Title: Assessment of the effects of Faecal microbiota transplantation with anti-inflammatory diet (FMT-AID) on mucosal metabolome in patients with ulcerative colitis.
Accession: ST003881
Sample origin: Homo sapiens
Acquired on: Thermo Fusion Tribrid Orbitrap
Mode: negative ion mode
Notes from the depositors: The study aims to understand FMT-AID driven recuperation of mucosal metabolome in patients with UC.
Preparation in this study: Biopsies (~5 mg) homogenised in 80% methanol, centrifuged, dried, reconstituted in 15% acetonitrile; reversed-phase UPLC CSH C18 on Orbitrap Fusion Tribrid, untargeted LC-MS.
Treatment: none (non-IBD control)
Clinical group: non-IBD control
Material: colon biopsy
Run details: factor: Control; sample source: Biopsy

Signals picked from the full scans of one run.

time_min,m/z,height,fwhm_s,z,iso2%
1.35,148.980,4.3e4,28,-,-
1.35,197.803,2.6e4,32,-,-
1.35,161.914,1.6e4,25,-,-
1.35,248.978,1.4e4,23,-,-
1.35,136.918,1.2e4,27,-,-
1.35,145.014,1.0e4,82,-,-
1.35,290.945,9.2e3,16,-,-
1.38,275.890,2.3e4,27,-,-
1.38,288.987,1.1e4,19,-,-
1.38,260.925,1.0e4,18,-,-
1.41,231.863,2.7e4,21,-,-
1.41,252.906,1.5e4,25,-,-
1.41,274.887,1.3e4,16,-,-
1.41,436.940,1.3e4,20,-,-
1.41,268.871,1.2e4,21,-,-
1.41,188.866,9.1e3,18,-,-
1.41,207.068,8.9e3,14,-,-
1.41,130.944,7.8e3,12,-,-
1.44,216.929,8.0e4,44,-,-
1.44,318.978,4.5e4,48,-,-
1.44,159.965,3.2e4,41,-,-
1.44,216.899,2.4e4,46,-,-
1.44,216.919,2.1e4,30,-,-
1.44,198.918,2.1e4,44,-,-
1.44,181.947,2.1e4,20,-,-
1.44,226.928,2.0e4,23,-,-
1.44,322.018,1.4e4,30,-,-
1.44,172.986,8.9e3,11,-,-
1.47,164.957,7.5e4,25,-,-
1.47,241.892,2.9e4,21,-,-
1.47,347.911,2.5e4,48,-,-
1.47,96.971,2.5e4,21,-,-
1.47,409.911,1.4e4,14,-,-
1.47,378.972,1.3e4,27,-,-
1.47,344.000,1.2e4,18,-,-
1.47,613.141,1.1e4,23,-,-
1.47,226.824,1.1e4,21,-,-
1.47,278.899,9.1e3,7,-,-
1.50,208.983,6.8e4,21,-,-
1.50,91.013,2.9e4,14,-,-
1.50,195.805,1.5e4,21,-,-
1.50,126.905,1.2e4,41,-,-
1.50,440.952,1.2e4,14,-,-
1.52,201.038,5.5e4,7,-,-
1.52,231.968,3.2e4,9,-,-
1.52,222.830,2.9e4,41,-,-
1.52,239.913,2.9e4,18,-,-
1.52,263.009,2.6e4,28,-,-
1.52,208.974,1.9e4,20,-,-
1.52,258.977,1.8e4,14,-,-
1.52,225.915,1.7e4,27,-,-
1.52,169.899,1.6e4,35,-,-
1.52,270.954,1.5e4,23,-,-
1.52,178.994,8.7e3,7,-,-
1.55,327.010,8.4e4,21,-,-
1.55,306.077,7.7e4,21,1,-
1.55,233.947,6.1e4,20,-,-
1.55,218.982,5.7e4,21,-,-
1.55,160.935,4.7e4,39,-,-
1.55,89.026,4.4e4,11,-,-
1.55,157.863,3.5e4,58,-,-
1.55,224.827,2.9e4,37,-,-
1.55,371.036,2.3e4,16,-,-
1.55,173.540,2.1e4,12,-,-
1.55,211.894,2.1e4,37,-,-
1.55,311.015,1.5e4,21,-,-
1.55,122.894,1.4e4,51,-,-
1.55,259.036,1.4e4,12,-,-
1.55,159.939,1.1e4,35,-,-
1.55,378.952,1.1e4,30,-,-
1.55,346.992,1.1e4,11,-,-
1.55,380.004,8.1e3,21,-,-
1.55,273.901,7.8e3,7,-,-
1.58,259.031,3.8e4,12,-,-
1.58,357.940,2.3e4,20,-,-
1.58,166.975,2.0e4,43,-,-
1.58,286.971,1.5e4,23,-,-
1.58,261.073,1.2e4,14,-,-
1.58,342.975,9.3e3,11,-,-
1.58,369.000,8.5e3,11,-,-
1.58,388.981,8.1e3,7,-,-
1.58,208.917,7.9e3,11,-,-
1.61,297.000,1.3e4,21,-,-
1.61,189.021,1.2e4,115,-,-
1.61,259.035,1.1e4,28,-,-
1.61,232.859,8.7e3,25,-,-
1.61,229.882,7.3e3,12,-,-
1.64,148.962,2.5e4,12,-,-
1.64,297.919,1.9e4,20,-,-
1.64,328.960,1.4e4,16,-,-
1.64,279.767,1.4e4,34,-,-
1.64,198.970,8.1e3,11,-,-
1.64,135.045,7.2e3,23,-,-
1.64,236.978,7.1e3,9,-,-
1.67,266.989,6.9e4,16,-,-
1.67,291.877,2.4e4,23,-,-
1.67,287.890,2.0e4,21,-,-
1.67,217.083,1.5e4,14,-,-
1.67,210.933,1.4e4,12,-,-
1.67,181.917,1.1e4,30,-,-
